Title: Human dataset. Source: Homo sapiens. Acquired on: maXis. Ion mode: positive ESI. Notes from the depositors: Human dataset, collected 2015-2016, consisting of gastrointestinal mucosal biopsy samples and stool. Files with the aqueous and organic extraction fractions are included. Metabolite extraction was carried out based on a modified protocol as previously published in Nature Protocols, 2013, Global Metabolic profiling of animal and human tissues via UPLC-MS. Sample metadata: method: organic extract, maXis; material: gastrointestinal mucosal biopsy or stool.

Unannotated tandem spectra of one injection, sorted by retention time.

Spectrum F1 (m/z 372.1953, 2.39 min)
LARGE (> 33 %): 110.0629 129.0926 173.1145 186.1093
MEDIUM (8–33 %): 116.0615 141.0905 169.0831 175.1062 215.1214 229.1370

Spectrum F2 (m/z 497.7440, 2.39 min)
LARGE (> 33 %): 187.0928 215.0855
MEDIUM (8–33 %): 141.0907 169.0842 182.0670 188.0961 230.0956 252.1157 281.1274 444.2119

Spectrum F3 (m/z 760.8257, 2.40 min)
LARGE (> 33 %): 169.0818 240.1179 337.1584 342.1016 343.1049 413.1325 612.2866
MEDIUM (8–33 %): 129.0919 360.1123 414.1384

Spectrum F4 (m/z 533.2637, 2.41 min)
LARGE (> 33 %): 173.1190 201.1121 244.1160 313.1334 331.1435
MEDIUM (8–33 %): 145.0527 187.0974 203.1280 226.1057 426.2122

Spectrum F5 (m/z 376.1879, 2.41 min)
LARGE (> 33 %): 120.0754 243.0745
MEDIUM (8–33 %): 110.0655 129.0943 141.0944 170.0850 172.0770 185.0819 201.1123 244.0785

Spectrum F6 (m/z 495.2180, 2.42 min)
LARGE (> 33 %): 187.0974 215.0898
MEDIUM (8–33 %): 120.0750 129.0951 136.0684 141.0937 142.0789 182.0699 216.0913 281.1348

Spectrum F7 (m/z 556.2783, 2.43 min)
LARGE (> 33 %): 214.1070 230.1005
MEDIUM (8–33 %): 129.0955 136.0663 157.1248 185.1174 186.1156 187.0975 211.1314 256.1512

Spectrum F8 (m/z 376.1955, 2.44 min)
LARGE (> 33 %): 110.0665 120.0761 129.0977 136.0720 141.0975 169.0914 185.0879 186.1170 201.1149 226.1107

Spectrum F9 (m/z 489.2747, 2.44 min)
LARGE (> 33 %): 129.0969 155.0753 156.0707 199.1722 284.1133 376.1962
MEDIUM (8–33 %): 110.0669 200.1315 284.1597 397.1924

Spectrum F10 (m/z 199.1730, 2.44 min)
LARGE (> 33 %): 123.0752
MEDIUM (8–33 %): 105.0657 106.9883 109.0978 121.0948 124.0798 130.0755
SMALL (≤ 8 %): 97.9638 104.0551 106.0671

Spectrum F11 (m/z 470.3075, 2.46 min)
LARGE (> 33 %): 129.0949 136.0677 183.1395
MEDIUM (8–33 %): 120.0742 137.0715 147.0679 159.1052 187.0967 211.1319 239.1094

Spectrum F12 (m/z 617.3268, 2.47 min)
LARGE (> 33 %): 617.3275
MEDIUM (8–33 %): 136.0672 225.1136 253.1508 399.2133 539.9763 555.3291
SMALL (≤ 8 %): 115.0797 211.1432 243.1216

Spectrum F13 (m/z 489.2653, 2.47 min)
LARGE (> 33 %): 102.0494 110.0651 129.0950 155.0717 156.0688 173.1187 199.1685 201.1120 226.1051 284.1080

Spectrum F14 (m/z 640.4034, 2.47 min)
LARGE (> 33 %): 171.1036 244.1519 284.1815 640.4027
MEDIUM (8–33 %): 143.1098 147.1040 226.1430 245.1549 285.1842 357.2287

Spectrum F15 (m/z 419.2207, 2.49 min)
LARGE (> 33 %): 120.0784 169.1301 197.1244 217.1289 245.1225 272.1548
MEDIUM (8–33 %): 129.0998 170.1335 175.1045 273.1577

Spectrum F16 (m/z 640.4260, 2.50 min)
LARGE (> 33 %): 171.1083 244.1605 284.1920 640.4228
MEDIUM (8–33 %): 129.0992 147.1098 199.1759 226.1501 239.1698 357.2419

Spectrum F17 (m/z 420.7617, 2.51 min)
LARGE (> 33 %): 155.0811 199.1797 284.1232
MEDIUM (8–33 %): 129.1014 130.0856 147.1122 187.0704 218.1486 256.1281 397.2060

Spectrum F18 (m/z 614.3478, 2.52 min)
LARGE (> 33 %): 129.1016 157.0964 181.0978 187.1070 197.1297 199.0707 199.1082 200.1383 243.1316 274.1359

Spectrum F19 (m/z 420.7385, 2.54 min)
LARGE (> 33 %): 155.0721 199.1682 218.1364 284.1072
MEDIUM (8–33 %): 127.0785 129.0942 130.0781 147.1037 187.0601 256.1138

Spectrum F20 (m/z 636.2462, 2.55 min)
LARGE (> 33 %): 175.0786 203.0723 260.0906 264.0849 345.1742
MEDIUM (8–33 %): 104.0462 127.0784 133.0527 143.1091 373.1673

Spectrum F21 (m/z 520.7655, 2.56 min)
LARGE (> 33 %): 127.0771 155.0696 169.1208 197.1135 217.0654 330.1412 413.1718
MEDIUM (8–33 %): 248.1416 284.1387 395.1620

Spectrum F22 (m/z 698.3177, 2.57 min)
LARGE (> 33 %): 127.0766 155.0692 252.1150 698.3167
MEDIUM (8–33 %): 169.1204 253.1157 323.1830 351.1758 438.2005 567.2316

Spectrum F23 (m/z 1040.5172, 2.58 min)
LARGE (> 33 %): 1040.5178
MEDIUM (8–33 %): 474.2943 680.3069 793.3832
SMALL (≤ 8 %): 252.1161 266.1652 294.1567 351.1756 652.3149 794.3855

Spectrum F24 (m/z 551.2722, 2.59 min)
LARGE (> 33 %): 129.0905 155.0673 159.0624 201.1065 219.1138 258.1219 286.0968 357.1620 385.1532
MEDIUM (8–33 %): 242.1661

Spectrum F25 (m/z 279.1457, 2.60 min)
LARGE (> 33 %): 120.0705
MEDIUM (8–33 %): 103.0448 121.0735
SMALL (≤ 8 %): 166.0718

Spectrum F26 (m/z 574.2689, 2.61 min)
LARGE (> 33 %): 172.0562 173.1129 215.1199 243.1124 285.1301
MEDIUM (8–33 %): 144.0643 201.1050 268.1064 354.1451 372.1548

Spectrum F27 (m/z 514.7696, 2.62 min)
LARGE (> 33 %): 120.0718 129.0949 136.0657 169.1218 173.1165 197.1149 201.1104 217.1216 226.1385 229.0998

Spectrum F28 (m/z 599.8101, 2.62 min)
LARGE (> 33 %): 120.0724 127.0781 129.0930 143.1089 155.0709 159.0673 171.1004 229.1404 244.1490 599.8088

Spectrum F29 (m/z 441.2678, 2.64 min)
LARGE (> 33 %): 171.1017 244.1503 299.1520
MEDIUM (8–33 %): 129.0939 131.1091 143.1089 147.1031 172.0975 200.0896 284.1800

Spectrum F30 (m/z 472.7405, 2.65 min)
LARGE (> 33 %): 169.1228 428.2350
MEDIUM (8–33 %): 143.1086 175.1080 197.1164 231.0977 232.1253 242.1346 411.2096 429.2381

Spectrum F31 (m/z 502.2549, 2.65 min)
LARGE (> 33 %): 201.1108 229.1040
MEDIUM (8–33 %): 115.0786 129.0938 132.0937 143.0721 202.1132 203.1262 263.1223 300.1365

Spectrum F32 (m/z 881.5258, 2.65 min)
LARGE (> 33 %): 244.1490 412.2274 525.3047 881.5219
MEDIUM (8–33 %): 129.0940 203.0947 242.1358 313.1656 539.3150 638.3832

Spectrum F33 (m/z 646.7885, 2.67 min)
LARGE (> 33 %): 136.0636 165.0397 173.1130 182.0646 201.1051 215.1205 235.1237 243.1127 283.1034 357.1451

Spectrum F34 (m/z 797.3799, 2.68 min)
LARGE (> 33 %): 212.0845 471.2142
MEDIUM (8–33 %): 214.0994 260.1357 325.1581 326.1574 472.2158 584.2867 651.3218 797.3775

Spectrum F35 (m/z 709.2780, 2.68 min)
LARGE (> 33 %): 136.0634 259.0687 422.1180
MEDIUM (8–33 %): 201.1067 215.1177 231.0784 235.1231 241.0581 263.1138 404.1079

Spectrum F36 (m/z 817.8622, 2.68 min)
LARGE (> 33 %): 129.0909 186.1092 211.1248 279.1063 342.1003 360.1075 413.1292 431.1379 444.2020 612.2794

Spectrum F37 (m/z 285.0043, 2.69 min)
LARGE (> 33 %): 108.0381 156.0021
MEDIUM (8–33 %): 92.0437 130.0090
SMALL (≤ 8 %): 109.0411 132.0053 157.0047

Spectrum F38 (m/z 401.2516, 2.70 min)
LARGE (> 33 %): 156.0017 185.1526 239.1354
MEDIUM (8–33 %): 129.0942 132.0937 143.1087 155.0715 189.1125 213.1463 256.1620

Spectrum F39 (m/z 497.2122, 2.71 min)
LARGE (> 33 %): 120.0732 129.0926 206.0873 215.1237 229.1394 251.1046
MEDIUM (8–33 %): 136.0679 167.0692 171.1027 183.1387

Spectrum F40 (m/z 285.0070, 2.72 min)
LARGE (> 33 %): 108.0389 156.0034
MEDIUM (8–33 %): 92.0443 130.0096
SMALL (≤ 8 %): 109.0417 157.0051

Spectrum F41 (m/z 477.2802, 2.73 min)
LARGE (> 33 %): 155.0732 199.1696 227.1636 284.1090 397.1867
MEDIUM (8–33 %): 129.0952 218.1383 256.1154 331.2157 369.1924

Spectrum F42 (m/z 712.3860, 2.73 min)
LARGE (> 33 %): 284.1089 397.1864 486.2300
MEDIUM (8–33 %): 155.0732 187.1354 215.1277 256.1156 285.1107 369.1949 487.2316

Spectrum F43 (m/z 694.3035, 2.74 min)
LARGE (> 33 %): 183.1014 201.1132 207.1013 230.0644 235.0945
MEDIUM (8–33 %): 129.0965 186.1127 214.1065 229.1068 329.1285

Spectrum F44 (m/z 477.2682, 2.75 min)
LARGE (> 33 %): 155.0692 199.1649 227.1573 284.1026
MEDIUM (8–33 %): 129.0922 218.1328 256.1087 285.1045 369.1858 397.1772

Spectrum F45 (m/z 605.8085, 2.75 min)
LARGE (> 33 %): 127.0765 129.0916 155.0689 155.9988 217.0652 230.1323 284.9980 286.9951 321.1046
MEDIUM (8–33 %): 252.1149

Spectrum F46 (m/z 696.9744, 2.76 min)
LARGE (> 33 %): 201.1067 213.0710 230.0952 231.0997
MEDIUM (8–33 %): 102.0463 129.0927 186.1086 229.0992 259.0721 401.1866

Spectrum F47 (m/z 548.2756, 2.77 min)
LARGE (> 33 %): 212.0889 243.0928 296.1512 297.1351 324.1463 325.1642 342.1551 437.2213
MEDIUM (8–33 %): 129.0934 455.2297

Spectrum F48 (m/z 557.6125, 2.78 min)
LARGE (> 33 %): 129.0939 130.0415 147.0677 181.0485 183.1002 201.1088 215.1244 217.0665 226.1039 245.0601

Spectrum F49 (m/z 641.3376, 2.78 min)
LARGE (> 33 %): 120.0722 136.0657 155.0705 185.0808 201.1107 213.0723 284.1061 415.1913 416.1949
MEDIUM (8–33 %): 341.1342

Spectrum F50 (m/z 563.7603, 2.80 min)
LARGE (> 33 %): 120.0763 207.1056
MEDIUM (8–33 %): 162.0847 175.1123 208.1078 230.0682 235.0989 451.2120
SMALL (≤ 8 %): 329.1330 434.1867

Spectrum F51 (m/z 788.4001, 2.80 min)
LARGE (> 33 %): 242.1415 272.1498 370.1946 419.2124 517.2568
MEDIUM (8–33 %): 169.1270 259.1671 472.2363 489.2628 788.3990

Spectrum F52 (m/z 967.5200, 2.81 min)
LARGE (> 33 %): 212.0947 325.1749 453.2282 641.3358 642.3389 651.3557 967.5186
MEDIUM (8–33 %): 538.2764 652.3572 850.4453

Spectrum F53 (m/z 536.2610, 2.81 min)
LARGE (> 33 %): 120.0757 206.0919 248.1508 251.1122 446.2435
MEDIUM (8–33 %): 104.0492 129.0981 252.1154 261.1489 279.1075

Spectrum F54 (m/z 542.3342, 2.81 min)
LARGE (> 33 %): 229.1456
MEDIUM (8–33 %): 120.0774 136.0712 157.0908 185.0857 199.1729 219.1049 227.1647 230.1491 316.1751

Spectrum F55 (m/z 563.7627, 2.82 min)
LARGE (> 33 %): 120.0764 207.1059
MEDIUM (8–33 %): 162.0854 175.1136 208.1091 219.1407 230.0688 235.1010 329.1341
SMALL (≤ 8 %): 144.0759

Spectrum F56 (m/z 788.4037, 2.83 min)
LARGE (> 33 %): 101.0672 197.1234 228.1250 242.1403 272.1527 276.1278 370.1992 419.2159 489.2698 517.2620

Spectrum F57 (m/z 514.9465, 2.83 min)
LARGE (> 33 %): 129.0975 186.1159 188.0640 199.1742 201.1186 205.0907 217.0739 226.1117 229.1462 292.1204

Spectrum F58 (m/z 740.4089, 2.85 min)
LARGE (> 33 %): 201.1176 212.0973 230.1083 296.1890 299.1613
MEDIUM (8–33 %): 215.1353 297.1847 325.1783 453.2329 641.3446

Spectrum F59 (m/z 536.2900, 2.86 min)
LARGE (> 33 %): 173.1230 229.1479
MEDIUM (8–33 %): 129.1003 155.1124 201.1173 226.0767 230.1524 243.1026 312.1190 315.1609

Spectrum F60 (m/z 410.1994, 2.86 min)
LARGE (> 33 %): 104.0510 120.0771 206.0918 251.1148 267.1244
MEDIUM (8–33 %): 105.0662 123.0749 186.1182 213.0855 279.1051

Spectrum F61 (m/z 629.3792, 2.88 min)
LARGE (> 33 %): 173.1264 201.1211 229.1520
MEDIUM (8–33 %): 157.0955 185.0900 230.1544 314.2027 316.1833 401.2334
SMALL (≤ 8 %): 202.1239

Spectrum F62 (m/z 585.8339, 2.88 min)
LARGE (> 33 %): 229.1521
MEDIUM (8–33 %): 157.0951 173.1268 185.0898 201.1207 230.1542 243.1060 312.1274 316.1815
SMALL (≤ 8 %): 183.1093

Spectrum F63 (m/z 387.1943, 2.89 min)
LARGE (> 33 %): 123.0400 183.0614 255.1161 387.1937
MEDIUM (8–33 %): 120.0774 138.0618 165.0484 179.1015 181.0835 195.0972

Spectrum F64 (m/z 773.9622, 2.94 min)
LARGE (> 33 %): 243.1070 244.1635 297.1520 314.1810 325.1472 342.1742
MEDIUM (8–33 %): 129.1021 212.1001 524.2715 736.4241

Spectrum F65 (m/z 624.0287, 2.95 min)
LARGE (> 33 %): 622.0250
MEDIUM (8–33 %): 540.0018
SMALL (≤ 8 %): 477.9851

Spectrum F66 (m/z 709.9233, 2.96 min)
LARGE (> 33 %): 212.0974 214.1130 244.1590
MEDIUM (8–33 %): 186.1186 244.0839 251.0948 325.1780 327.1924 453.2316 546.8273

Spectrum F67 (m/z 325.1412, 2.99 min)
LARGE (> 33 %): 193.0710 325.1406
MEDIUM (8–33 %): 135.0725 165.0388 181.0751 183.0520 193.1070 194.0714 195.0870 295.0931

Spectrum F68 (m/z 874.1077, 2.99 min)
LARGE (> 33 %): 184.0987 212.0891 263.1248 317.1620 325.1688 374.0982 454.2168 473.1577 484.1693 559.2491

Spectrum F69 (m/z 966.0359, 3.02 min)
LARGE (> 33 %): 200.0919 201.1132 244.1526 296.1800 297.1808 357.2263 385.2219 726.3726
MEDIUM (8–33 %): 212.0903 849.4856

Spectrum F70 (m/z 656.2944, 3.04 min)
LARGE (> 33 %): 120.0786 175.0860 201.1201 202.0766 203.0799 230.0717 247.1241 260.1000 345.1902 373.1802

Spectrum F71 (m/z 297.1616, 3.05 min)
LARGE (> 33 %): 167.0678 181.0796 207.9881 237.9963
MEDIUM (8–33 %): 95.0811 114.0874 123.0829 133.0595 223.0915 225.9955

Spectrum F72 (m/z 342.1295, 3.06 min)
LARGE (> 33 %): 193.0642
MEDIUM (8–33 %): 114.0867 125.0780 133.0631 151.0272 159.0760 160.0828 177.0357 194.0662 253.0810

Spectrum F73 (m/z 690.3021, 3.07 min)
LARGE (> 33 %): 159.0871 170.0551 272.1669 300.1625 374.1218 391.1494
MEDIUM (8–33 %): 133.0795 229.1146 244.1005 273.1675

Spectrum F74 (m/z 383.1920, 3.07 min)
LARGE (> 33 %): 183.0583 193.0767 251.1181 383.1897
MEDIUM (8–33 %): 149.0539 191.1012 211.0841 227.0858 269.1196 314.1928

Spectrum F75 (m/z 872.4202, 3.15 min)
LARGE (> 33 %): 143.1192 175.0901 203.0863 260.1080 345.1965
MEDIUM (8–33 %): 104.0521 175.1202 304.1642 373.1903 451.2295

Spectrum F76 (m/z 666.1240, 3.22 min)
LARGE (> 33 %): 110.0656 124.0741 133.0814 155.0926 177.1052 622.0015
MEDIUM (8–33 %): 102.0620 146.0882 166.0852 303.1306

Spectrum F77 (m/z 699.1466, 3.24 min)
LARGE (> 33 %): 102.0637 111.0687 124.0747 129.0989 133.0818 146.0887 155.0909 177.1078
MEDIUM (8–33 %): 131.0640 331.1687

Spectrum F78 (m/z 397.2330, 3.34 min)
LARGE (> 33 %): 204.0271 220.0210
MEDIUM (8–33 %): 115.9564 169.0602 205.0303 206.0245 221.0279 222.0176 259.1184 267.9901

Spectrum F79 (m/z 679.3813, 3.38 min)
LARGE (> 33 %): 102.0629 124.0756 133.0799 166.0833 177.1041
MEDIUM (8–33 %): 146.0895 233.0585 237.1196 244.0746 621.9980

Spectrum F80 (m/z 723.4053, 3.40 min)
LARGE (> 33 %): 102.0617 117.0852 124.0754 133.0805 144.0688 146.0875 155.0881 177.1048
MEDIUM (8–33 %): 131.0615 221.1349

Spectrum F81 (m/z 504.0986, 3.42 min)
LARGE (> 33 %): 133.0583 282.0570
MEDIUM (8–33 %): 189.0139 210.1305 225.0334 243.0426 283.0591 300.0667 328.0600 372.0479

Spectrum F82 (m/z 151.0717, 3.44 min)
LARGE (> 33 %): 91.0530 92.0563 103.0517 105.0679 107.0826
MEDIUM (8–33 %): 104.0547 106.0719 107.1048 133.0634 140.0622

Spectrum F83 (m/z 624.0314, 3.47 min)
LARGE (> 33 %): 622.0285
MEDIUM (8–33 %): 540.0043
SMALL (≤ 8 %): 477.9866

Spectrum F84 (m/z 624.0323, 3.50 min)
LARGE (> 33 %): 622.0283
MEDIUM (8–33 %): 540.0038
SMALL (≤ 8 %): 477.9867

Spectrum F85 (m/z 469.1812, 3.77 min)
LARGE (> 33 %): 133.0641 469.1809
MEDIUM (8–33 %): 185.0018 188.0096 195.0712 209.0930 235.1305 239.0697 337.2010 467.1675

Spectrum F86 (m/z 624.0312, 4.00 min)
LARGE (> 33 %): 622.0284
MEDIUM (8–33 %): 540.0052
SMALL (≤ 8 %): 477.9872

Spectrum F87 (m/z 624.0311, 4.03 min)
LARGE (> 33 %): 622.0288
MEDIUM (8–33 %): 540.0048
SMALL (≤ 8 %): 477.9869

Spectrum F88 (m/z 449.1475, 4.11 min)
LARGE (> 33 %): 337.0226 393.0839
MEDIUM (8–33 %): 133.0639 151.0149 163.0156 175.0156 227.0453 338.0270 394.0870
SMALL (≤ 8 %): 159.0791

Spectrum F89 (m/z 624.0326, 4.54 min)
LARGE (> 33 %): 622.0285
MEDIUM (8–33 %): 540.0048
SMALL (≤ 8 %): 477.9874 558.0156

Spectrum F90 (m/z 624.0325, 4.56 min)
LARGE (> 33 %): 622.0283
MEDIUM (8–33 %): 540.0042
SMALL (≤ 8 %): 477.9887

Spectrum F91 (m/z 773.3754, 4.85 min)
LARGE (> 33 %): 331.1284 387.1927
MEDIUM (8–33 %): 175.0130 231.0805 332.1323 388.1974 389.1968
SMALL (≤ 8 %): 275.0686 402.1663 437.1943

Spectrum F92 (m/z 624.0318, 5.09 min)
LARGE (> 33 %): 622.0283
MEDIUM (8–33 %): 540.0046
SMALL (≤ 8 %): 477.9886 558.0145

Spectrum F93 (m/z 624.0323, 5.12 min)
LARGE (> 33 %): 622.0284
MEDIUM (8–33 %): 540.0040
SMALL (≤ 8 %): 477.9879 558.0146

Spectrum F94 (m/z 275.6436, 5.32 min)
LARGE (> 33 %): 184.0751 196.9286 237.9907
MEDIUM (8–33 %): 104.1073 124.9993 137.0586 161.9898 188.9240 240.1045 259.0110

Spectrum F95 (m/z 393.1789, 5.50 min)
LARGE (> 33 %): 393.1784
MEDIUM (8–33 %): 133.0668 153.0396 184.0708 317.1435
SMALL (≤ 8 %): 141.0740 174.9878 222.0320 236.9844 338.9946

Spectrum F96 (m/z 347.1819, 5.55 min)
LARGE (> 33 %): 347.1831
MEDIUM (8–33 %): 136.9295 291.1196 308.8268
SMALL (≤ 8 %): 95.0808 111.9814 184.0730 191.1461 281.8606 334.9989

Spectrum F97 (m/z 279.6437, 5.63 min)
LARGE (> 33 %): 104.1047 112.9901 136.9298 154.9408 162.9439 180.9552 184.0712
MEDIUM (8–33 %): 118.9187 124.9985 210.9637

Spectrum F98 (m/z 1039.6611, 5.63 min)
LARGE (> 33 %): 520.3355
MEDIUM (8–33 %): 104.1059 184.0719 521.3380 1039.6600
SMALL (≤ 8 %): 502.3230 522.3399

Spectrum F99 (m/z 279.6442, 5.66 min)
LARGE (> 33 %): 104.1062 136.9296 162.9461 180.9543 184.0707
MEDIUM (8–33 %): 112.9895 118.9198 124.9979 154.9391 172.9496

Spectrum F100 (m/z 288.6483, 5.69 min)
LARGE (> 33 %): 249.1833
MEDIUM (8–33 %): 124.9997 136.9281 184.0731 188.9299 196.9266 233.1510 237.9979 240.0990 256.0029

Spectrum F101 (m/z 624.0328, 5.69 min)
LARGE (> 33 %): 622.0285
MEDIUM (8–33 %): 540.0041
SMALL (≤ 8 %): 477.9868

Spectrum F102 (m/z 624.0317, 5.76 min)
LARGE (> 33 %): 622.0284
MEDIUM (8–33 %): 540.0049
SMALL (≤ 8 %): 477.9875

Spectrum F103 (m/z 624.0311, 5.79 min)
LARGE (> 33 %): 622.0287
MEDIUM (8–33 %): 540.0038
SMALL (≤ 8 %): 477.9878 558.0135

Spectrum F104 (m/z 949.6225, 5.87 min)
LARGE (> 33 %): 496.3401
MEDIUM (8–33 %): 104.1066 184.0731 497.3420 498.3439
SMALL (≤ 8 %): 478.3280

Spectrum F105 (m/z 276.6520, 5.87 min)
LARGE (> 33 %): 104.1072 112.9890 136.9311 139.0325 184.0741
MEDIUM (8–33 %): 76.0902 162.9462 223.9948 226.0147 256.0219

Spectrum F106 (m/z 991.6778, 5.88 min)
LARGE (> 33 %): 104.1079 184.0751 496.3447 497.3459 991.6751
MEDIUM (8–33 %): 478.3308 498.3465
SMALL (≤ 8 %): 479.3335 497.0758 599.4393

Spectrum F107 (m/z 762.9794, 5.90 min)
LARGE (> 33 %): 104.1065
MEDIUM (8–33 %): 184.0735 459.2465 478.3271 485.7767 496.3387 515.3129 515.8163 518.3219 762.9781

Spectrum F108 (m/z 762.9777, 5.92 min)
LARGE (> 33 %): 104.1064 184.0734
MEDIUM (8–33 %): 459.2456 478.3278 485.7755 486.2751 496.3379 515.3138 515.8100 518.3207

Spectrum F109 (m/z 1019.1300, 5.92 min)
LARGE (> 33 %): 184.0732 496.3397
MEDIUM (8–33 %): 104.1069 478.3281 497.3412 518.3195 519.3231 673.2418 991.6690
SMALL (≤ 8 %): 498.3445

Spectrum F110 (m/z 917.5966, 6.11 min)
LARGE (> 33 %): 339.2889 438.2965 480.3076
MEDIUM (8–33 %): 216.0621 266.2837 340.2917 420.2849 439.2986 462.2963 481.3107

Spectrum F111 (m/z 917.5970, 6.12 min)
LARGE (> 33 %): 339.2885 438.2967 480.3074
MEDIUM (8–33 %): 266.2835 284.2935 340.2921 420.2844 439.3002 462.2965 481.3116

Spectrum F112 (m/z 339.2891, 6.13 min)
LARGE (> 33 %): 209.1170 237.1116
MEDIUM (8–33 %): 135.0437 153.0534 163.0360 181.0461 191.1068 210.1206 219.1031 233.1522

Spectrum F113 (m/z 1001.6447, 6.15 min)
LARGE (> 33 %): 480.3386 522.3488 523.3517
MEDIUM (8–33 %): 104.1054 184.0714 481.3428
SMALL (≤ 8 %): 504.3370 524.3551

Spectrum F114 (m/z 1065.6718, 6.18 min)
LARGE (> 33 %): 104.1057 485.2581 544.3314
MEDIUM (8–33 %): 522.3491 545.3344 1065.6733
SMALL (≤ 8 %): 184.0718 486.2596 523.3519 546.3383

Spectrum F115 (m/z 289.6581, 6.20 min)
LARGE (> 33 %): 124.9997 181.0254 184.0732 196.9283 214.9414 223.9981 237.9910 256.0031
MEDIUM (8–33 %): 104.1059 240.0983

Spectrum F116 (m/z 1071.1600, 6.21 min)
LARGE (> 33 %): 104.1066 184.0733 522.3519 544.3368 545.3391
MEDIUM (8–33 %): 485.2641 486.2686 504.3453 523.3569 546.3439

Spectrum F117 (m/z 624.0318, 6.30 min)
LARGE (> 33 %): 622.0290
MEDIUM (8–33 %): 540.0044
SMALL (≤ 8 %): 477.9885 558.0158

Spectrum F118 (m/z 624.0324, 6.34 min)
LARGE (> 33 %): 622.0286
MEDIUM (8–33 %): 540.0048
SMALL (≤ 8 %): 475.9915 477.9879 558.0151
